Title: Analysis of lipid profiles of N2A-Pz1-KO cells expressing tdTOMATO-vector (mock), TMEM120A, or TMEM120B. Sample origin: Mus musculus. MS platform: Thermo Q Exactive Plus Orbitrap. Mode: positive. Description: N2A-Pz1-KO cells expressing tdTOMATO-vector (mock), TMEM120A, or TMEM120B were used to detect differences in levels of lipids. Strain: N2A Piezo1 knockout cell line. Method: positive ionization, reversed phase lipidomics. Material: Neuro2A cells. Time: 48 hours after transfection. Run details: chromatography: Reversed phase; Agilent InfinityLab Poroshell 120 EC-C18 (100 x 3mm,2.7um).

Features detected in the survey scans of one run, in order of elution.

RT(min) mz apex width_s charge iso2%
14.96 581.6339 2.3e5 8 - -
14.97 1130.1979 1.3e6 7 1 35
14.97 560.5763 1.0e6 12 1 -
14.97 737.7488 8.4e5 12 - -
14.97 575.5030 6.6e5 22 1 -
14.97 282.2788 5.1e5 184 - -
14.97 854.6589 5.0e5 21 - -
14.97 770.6500 3.7e5 21 - -
14.97 1425.9750 3.3e5 27 - -
14.97 906.7512 3.1e5 13 - -
14.97 650.0048 2.2e5 422 - -
14.99 894.6930 1.6e6 26 1 -
14.99 1455.0120 3.1e5 23 - -
14.99 649.5762 2.8e5 7 - -
14.99 772.6660 2.7e5 16 - -
14.99 800.6889 2.6e5 23 - -
14.99 1101.1709 2.4e5 6 - -
14.99 860.6754 2.1e5 6 - -
15.00 702.6601 1.1e6 11 - -
15.00 692.6184 1.1e6 14 1 -
15.00 1430.0083 9.9e5 17 1 -
15.00 1471.0361 8.7e5 17 - -
15.00 1422.0227 7.6e5 18 - -
15.00 672.6259 7.1e5 11 1 -
15.00 612.5919 5.4e5 14 - -
15.00 1215.2395 5.1e5 7 1 -
15.00 623.6557 4.2e5 11 - -
15.00 535.5640 4.0e5 10 - -
15.00 595.5655 3.0e5 8 - -
15.00 858.7206 2.9e5 9 - -
15.00 1434.0263 2.4e5 20 - -
15.00 551.5394 2.1e5 9 - -
15.01 786.6816 6.4e5 14 - -
15.01 752.7678 5.2e5 12 - -
15.01 1451.9908 4.8e5 22 1 -
15.01 635.5580 4.1e5 10 1 -
15.01 613.5758 4.0e5 7 - -
15.01 601.5187 3.7e5 23 - -
15.01 856.6781 3.6e5 13 1 -
15.01 818.6979 3.4e5 13 1 -
